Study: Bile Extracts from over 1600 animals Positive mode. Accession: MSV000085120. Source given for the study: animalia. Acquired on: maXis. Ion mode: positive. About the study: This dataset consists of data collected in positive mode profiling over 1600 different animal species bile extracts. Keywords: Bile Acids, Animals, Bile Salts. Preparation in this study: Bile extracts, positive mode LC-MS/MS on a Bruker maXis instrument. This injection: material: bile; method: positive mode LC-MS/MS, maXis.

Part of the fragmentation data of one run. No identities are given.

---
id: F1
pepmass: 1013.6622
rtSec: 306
peaks:
  253.195: 25
  377.319: 25
  395.328: 263
  396.333: 86
  411.288: 30
  413.339: 969
  414.343: 290
  415.347: 51
  429.301: 24
  431.347: 452
  432.351: 148
  433.350: 23
  449.328: 24
  475.286: 194
  476.289: 59
  493.297: 999
  494.299: 309
  495.299: 95
  511.307: 888
  512.311: 285
  513.309: 81
  529.318: 177
  530.321: 54
  531.321: 19
  547.328: 114
  548.333: 35
  915.697: 23
  933.706: 23

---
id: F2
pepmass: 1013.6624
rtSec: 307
peaks:
  253.196: 34
  377.317: 21
  395.328: 309
  396.332: 87
  399.322: 24
  411.291: 26
  413.339: 999
  414.341: 309
  415.348: 44
  431.346: 474
  432.327: 139
  432.351: 148
  433.327: 21
  433.356: 24
  475.286: 207
  476.292: 69
  479.280: 37
  493.297: 954
  494.300: 310
  495.300: 83
  511.307: 879
  512.310: 272
  513.309: 87
  529.318: 150
  530.321: 47
  547.332: 103
  548.333: 35
  915.696: 23

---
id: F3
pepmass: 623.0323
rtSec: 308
peaks:
  269.935: 38
  289.945: 63
  291.936: 40
  329.958: 53
  331.954: 100
  351.958: 85
  353.955: 48
  373.964: 39
  393.969: 199
  413.976: 122
  415.972: 143
  455.987: 189
  457.982: 60
  475.994: 186
  477.988: 357
  478.978: 44
  540.007: 952
  541.008: 134
  558.017: 334
  559.025: 47
  623.032: 999

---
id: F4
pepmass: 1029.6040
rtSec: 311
peaks:
  253.195: 45
  255.210: 42
  271.206: 48
  363.300: 35
  365.317: 36
  381.311: 86
  383.332: 127
  399.324: 195
  400.326: 45
  401.340: 333
  402.341: 81
  409.345: 35
  413.304: 62
  425.339: 50
  427.354: 64
  431.314: 71
  461.271: 462
  462.274: 120
  463.285: 673
  464.290: 142
  479.281: 519
  480.286: 153
  481.296: 999
  482.298: 215
  483.301: 39
  487.287: 37
  499.305: 38
  505.299: 39

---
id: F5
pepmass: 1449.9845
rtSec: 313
peaks:
  401.341: 84
  413.303: 217
  414.306: 63
  431.313: 793
  432.318: 252
  449.324: 66
  463.286: 268
  464.290: 78
  479.284: 73
  481.297: 999
  482.299: 305
  483.296: 89
  499.307: 104
  500.312: 38
  517.318: 199
  518.320: 64
  885.681: 54
  903.697: 154
  904.702: 81
  915.658: 39
  933.666: 124
  934.670: 78
  947.622: 35
  965.641: 92
  966.645: 57
  983.653: 272
  984.654: 171
  985.660: 66

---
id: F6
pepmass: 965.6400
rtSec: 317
peaks:
  141.093: 34
  253.194: 33
  255.210: 86
  256.215: 18
  271.209: 22
  273.222: 85
  365.318: 27
  383.328: 85
  384.330: 26
  393.280: 20
  395.293: 201
  396.296: 66
  397.309: 27
  401.339: 161
  402.340: 41
  411.287: 28
  413.303: 162
  414.308: 47
  431.311: 31
  461.271: 27
  463.286: 999
  464.290: 301
  465.286: 84
  479.278: 22
  481.297: 777
  482.299: 237
  483.298: 73
  499.310: 20

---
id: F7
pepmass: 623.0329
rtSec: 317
peaks:
  269.940: 39
  287.948: 37
  289.944: 57
  290.932: 44
  291.942: 37
  331.953: 106
  333.944: 35
  351.961: 101
  352.945: 37
  353.953: 36
  393.969: 203
  395.966: 47
  413.977: 144
  415.973: 137
  455.986: 189
  457.982: 64
  475.995: 212
  477.989: 395
  478.986: 50
  540.006: 966
  541.011: 139
  558.017: 343
  559.018: 40
  623.033: 999

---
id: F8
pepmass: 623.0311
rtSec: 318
peaks:
  125.993: 37
  269.937: 39
  287.948: 42
  289.943: 71
  290.926: 43
  329.956: 53
  331.953: 111
  333.949: 38
  351.962: 101
  353.952: 47
  373.965: 44
  393.970: 235
  395.965: 43
  411.983: 35
  413.976: 149
  415.972: 117
  455.985: 213
  457.985: 66
  475.994: 248
  477.990: 373
  478.981: 47
  540.007: 992
  541.010: 146
  558.016: 343
  559.020: 48
  623.032: 999

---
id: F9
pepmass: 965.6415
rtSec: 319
peaks:
  255.210: 45
  383.330: 68
  393.277: 163
  394.283: 54
  395.292: 146
  396.297: 47
  401.340: 148
  402.339: 42
  409.310: 47
  411.288: 399
  412.291: 130
  413.304: 256
  414.307: 70
  427.319: 283
  428.325: 126
  429.298: 219
  430.299: 78
  431.312: 55
  445.329: 237
  446.334: 110
  447.308: 468
  448.313: 152
  463.286: 999
  464.290: 289
  465.290: 97
  481.296: 794
  482.301: 247
  483.300: 71

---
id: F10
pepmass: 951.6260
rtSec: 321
peaks:
  213.164: 12
  241.196: 13
  253.194: 20
  255.213: 13
  355.194: 12
  365.319: 26
  381.278: 328
  382.281: 93
  383.329: 66
  384.331: 17
  399.288: 221
  400.292: 59
  401.339: 209
  402.345: 56
  413.302: 30
  414.306: 14
  427.321: 13
  463.286: 999
  464.290: 312
  465.290: 88
  466.290: 17
  481.296: 866
  482.301: 260
  483.296: 74
  484.302: 13
  499.306: 23
  503.338: 13
  517.320: 19

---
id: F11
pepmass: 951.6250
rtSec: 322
peaks:
  253.196: 22
  255.211: 33
  355.195: 19
  363.270: 14
  365.319: 33
  381.277: 295
  382.280: 83
  383.327: 63
  384.333: 20
  399.289: 208
  400.292: 56
  401.340: 180
  402.344: 59
  413.305: 36
  427.322: 14
  431.312: 14
  463.287: 999
  464.289: 298
  465.286: 81
  466.289: 16
  479.279: 14
  481.297: 842
  482.300: 256
  483.296: 83
  484.300: 15
  499.304: 17
  503.336: 21
  517.319: 18

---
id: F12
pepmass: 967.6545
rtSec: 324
peaks:
  255.211: 23
  365.319: 25
  383.328: 58
  384.333: 21
  395.293: 55
  396.298: 19
  397.308: 356
  398.314: 102
  399.317: 30
  401.340: 155
  402.346: 52
  413.306: 88
  414.304: 31
  415.318: 213
  416.323: 61
  433.330: 21
  454.392: 18
  463.286: 999
  464.290: 303
  465.288: 93
  466.291: 19
  479.285: 20
  481.297: 808
  482.300: 245
  483.302: 71
  484.301: 18
  499.309: 19
  517.343: 34

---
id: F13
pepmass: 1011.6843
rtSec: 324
peaks:
  383.329: 51
  397.307: 61
  401.336: 229
  402.346: 62
  415.322: 71
  425.343: 87
  427.323: 46
  439.321: 56
  441.335: 556
  442.340: 161
  443.313: 66
  443.350: 65
  445.328: 64
  457.324: 65
  459.347: 614
  460.346: 136
  463.287: 999
  464.289: 275
  465.285: 91
  475.289: 59
  479.285: 50
  481.295: 842
  482.301: 236
  483.299: 64
  517.331: 48
  525.313: 49
  561.283: 175
  562.295: 71

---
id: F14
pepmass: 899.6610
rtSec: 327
peaks:
  253.196: 23
  255.212: 33
  287.201: 48
  313.216: 49
  355.261: 28
  377.283: 55
  379.298: 26
  381.277: 261
  382.283: 63
  395.293: 410
  396.298: 128
  397.308: 999
  398.312: 259
  399.288: 289
  400.291: 65
  411.292: 37
  413.302: 407
  414.306: 117
  415.318: 834
  416.322: 220
  417.297: 30
  417.323: 27
  431.314: 188
  432.319: 57
  433.321: 23
  449.325: 25
  452.334: 211
  453.336: 52

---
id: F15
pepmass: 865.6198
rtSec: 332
peaks:
  131.089: 68
  141.096: 111
  143.086: 29
  145.104: 29
  157.106: 39
  213.164: 52
  227.185: 31
  251.180: 232
  252.186: 96
  253.194: 322
  254.198: 79
  273.184: 34
  275.200: 33
  365.278: 31
  375.266: 48
  381.280: 84
  383.293: 999
  384.296: 267
  385.303: 47
  393.277: 875
  394.278: 275
  395.284: 37
  399.286: 64
  401.304: 419
  402.307: 136
  411.287: 179
  412.290: 47
  469.293: 59

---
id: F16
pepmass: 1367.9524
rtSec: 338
peaks:
  395.294: 42
  396.298: 19
  413.304: 113
  414.308: 53
  415.309: 10
  431.314: 15
  466.351: 156
  467.355: 81
  468.356: 20
  469.290: 13
  471.307: 999
  472.310: 281
  473.314: 44
  897.647: 38
  898.650: 43
  899.656: 19
  915.679: 11
  919.629: 230
  920.632: 142
  921.637: 45

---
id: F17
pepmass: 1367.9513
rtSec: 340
peaks:
  395.292: 119
  396.296: 51
  413.302: 202
  414.307: 89
  415.310: 18
  421.305: 26
  431.314: 57
  432.318: 28
  439.319: 33
  457.330: 45
  466.351: 233
  467.354: 120
  468.359: 31
  471.306: 999
  472.310: 287
  473.314: 49
  475.340: 42
  879.635: 35
  880.640: 36
  897.647: 45
  898.648: 43
  899.654: 18
  914.671: 19
  915.676: 28
  919.627: 300
  920.631: 181
  921.636: 57
  923.662: 19

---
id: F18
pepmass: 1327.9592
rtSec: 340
peaks:
  141.093: 16
  253.193: 22
  255.210: 40
  271.204: 52
  273.221: 62
  274.224: 13
  377.285: 12
  393.275: 11
  395.292: 999
  396.296: 286
  397.299: 40
  411.288: 12
  413.303: 968
  414.306: 278
  415.311: 49
  431.313: 70
  432.319: 21
  861.627: 32
  862.628: 19
  879.636: 112
  880.639: 70
  881.640: 20
  897.647: 89
  898.650: 49
  899.657: 17

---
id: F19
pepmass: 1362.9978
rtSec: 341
peaks:
  395.292: 311
  396.295: 84
  397.305: 70
  413.303: 663
  414.307: 168
  415.318: 244
  416.322: 52
  431.314: 173
  432.318: 45
  466.351: 999
  467.353: 275
  468.366: 734
  469.370: 181
  471.306: 297
  472.310: 35
  879.636: 80
  880.638: 55
  881.654: 72
  897.647: 162
  898.650: 89
  899.662: 176
  900.667: 84
  901.675: 49
  914.677: 56
  915.676: 45
  916.689: 93
  917.684: 37
  919.628: 50

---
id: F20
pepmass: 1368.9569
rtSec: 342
peaks:
  395.293: 120
  397.306: 104
  413.303: 235
  414.307: 102
  415.319: 333
  416.322: 105
  431.313: 68
  466.351: 311
  467.354: 134
  468.366: 999
  469.369: 337
  470.373: 65
  471.306: 810
  472.310: 219
  473.321: 823
  474.325: 178
  899.664: 125
  900.665: 82
  901.674: 129
  902.678: 67
  916.686: 45
  917.687: 45
  918.699: 85
  919.630: 119
  920.635: 66
  921.644: 217
  922.649: 106
  923.659: 109

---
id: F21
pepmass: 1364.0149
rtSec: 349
peaks:
  255.210: 32
  271.205: 38
  273.221: 75
  397.308: 294
  398.312: 83
  409.308: 199
  410.311: 62
  415.318: 999
  416.321: 281
  417.326: 43
  427.319: 751
  428.322: 227
  429.327: 49
  433.330: 39
  445.329: 54
  468.367: 45
  877.655: 32
  883.668: 41
  884.672: 24
  895.666: 117
  896.671: 72
  897.676: 26
  901.677: 137
  902.681: 82
  903.684: 24
  913.677: 417
  914.680: 253
  915.683: 92

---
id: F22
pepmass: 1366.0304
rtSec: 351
peaks:
  273.221: 37
  397.308: 318
  398.311: 98
  409.309: 100
  410.312: 35
  411.324: 96
  412.328: 31
  413.305: 36
  415.319: 999
  416.323: 300
  417.327: 47
  427.319: 355
  428.322: 119
  429.334: 325
  430.338: 87
  433.329: 34
  468.367: 169
  469.369: 38
  883.670: 36
  895.669: 49
  897.682: 48
  901.678: 137
  902.681: 80
  913.678: 154
  914.681: 103
  915.691: 151
  916.697: 85
  918.705: 30

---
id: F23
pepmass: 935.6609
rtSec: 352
peaks:
  397.309: 163
  398.314: 75
  409.310: 19
  410.312: 23
  411.324: 146
  412.329: 60
  413.329: 19
  415.319: 196
  416.322: 82
  427.317: 21
  428.322: 27
  429.333: 151
  430.338: 61
  468.368: 88
  469.372: 37
  471.307: 37
  473.322: 999
  474.326: 262
  475.329: 42
  482.381: 88
  483.386: 30
  485.322: 598
  486.325: 187
  487.336: 477
  488.341: 123
  489.290: 46
  491.335: 29
  507.300: 30

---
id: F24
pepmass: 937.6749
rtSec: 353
peaks:
  397.309: 47
  398.311: 45
  411.326: 50
  412.328: 46
  413.332: 15
  415.318: 41
  416.323: 43
  423.327: 21
  429.335: 45
  430.338: 47
  431.341: 17
  468.371: 20
  469.370: 24
  471.306: 37
  473.322: 989
  474.326: 293
  475.331: 56
  482.382: 18
  483.387: 21
  485.322: 214
  486.326: 68
  487.337: 999
  488.342: 299
  489.296: 47
  489.344: 57
  491.332: 27
  505.351: 36
  507.297: 25

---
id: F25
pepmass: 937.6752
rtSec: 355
peaks:
  397.308: 51
  398.314: 37
  411.324: 43
  412.328: 41
  415.320: 39
  416.323: 39
  423.323: 41
  429.333: 42
  430.339: 45
  441.331: 26
  468.366: 14
  469.369: 16
  471.305: 40
  473.322: 999
  474.326: 291
  475.327: 56
  482.383: 14
  483.379: 19
  485.323: 350
  486.327: 110
  487.337: 815
  488.342: 237
  489.293: 78
  489.343: 50
  490.296: 18
  491.332: 32
  505.348: 22
  507.298: 46

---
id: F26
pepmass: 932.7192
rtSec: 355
peaks:
  255.210: 66
  397.309: 780
  398.312: 240
  409.310: 237
  410.312: 106
  411.323: 999
  412.327: 340
  413.327: 75
  415.319: 822
  416.322: 264
  417.324: 64
  423.325: 75
  424.328: 93
  427.318: 324
  428.324: 137
  429.334: 955
  430.338: 344
  468.365: 450
  469.367: 127
  471.304: 97
  473.322: 941
  474.328: 147
  480.366: 105
  482.380: 310
  483.385: 105
  485.322: 711
  486.326: 163
  487.338: 409

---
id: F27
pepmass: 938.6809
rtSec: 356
peaks:
  397.306: 33
  398.312: 26
  411.325: 25
  412.324: 15
  413.324: 18
  415.319: 26
  416.318: 18
  421.312: 14
  423.326: 39
  427.321: 15
  429.336: 23
  430.341: 19
  439.321: 15
  441.332: 24
  471.305: 29
  473.322: 999
  474.325: 304
  475.332: 47
  485.322: 369
  486.326: 125
  487.338: 754
  488.341: 223
  489.294: 142
  490.299: 44
  491.327: 22
  505.355: 28
  507.302: 94
  508.305: 29

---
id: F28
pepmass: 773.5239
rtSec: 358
peaks:
  141.093: 19
  145.101: 15
  201.164: 14
  213.160: 33
  215.180: 20
  227.179: 34
  241.193: 22
  253.194: 29
  255.212: 57
  256.214: 18
  273.226: 12
  287.199: 31
  289.212: 15
  301.214: 14
  303.230: 19
  379.296: 27
  380.302: 14
  395.293: 54
  396.299: 24
  397.169: 13
  397.307: 999
  398.312: 276
  399.314: 40
  413.306: 24
  415.318: 259
  416.322: 71
  417.329: 12
  473.323: 12

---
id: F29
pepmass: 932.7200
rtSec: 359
peaks:
  253.194: 19
  255.211: 24
  393.315: 35
  395.295: 19
  397.309: 298
  398.311: 89
  409.310: 25
  411.323: 999
  412.327: 352
  413.323: 65
  415.319: 344
  416.322: 108
  417.325: 17
  427.320: 28
  429.333: 950
  430.337: 332
  431.339: 64
  447.343: 22
  468.367: 206
  469.371: 59
  471.308: 40
  473.322: 195
  482.383: 303
  483.386: 96
  484.388: 19
  485.321: 58
  487.337: 310
  488.339: 28

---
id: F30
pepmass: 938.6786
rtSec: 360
peaks:
  397.306: 14
  398.314: 12
  411.324: 28
  412.327: 23
  415.319: 12
  416.322: 16
  423.323: 35
  424.330: 10
  429.335: 32
  430.336: 20
  431.340: 11
  441.334: 28
  471.307: 39
  472.309: 18
  473.321: 629
  474.326: 205
  475.328: 34
  485.322: 34
  486.327: 15
  487.338: 999
  488.341: 309
  489.344: 55
  491.334: 21
  505.348: 26
  507.295: 12
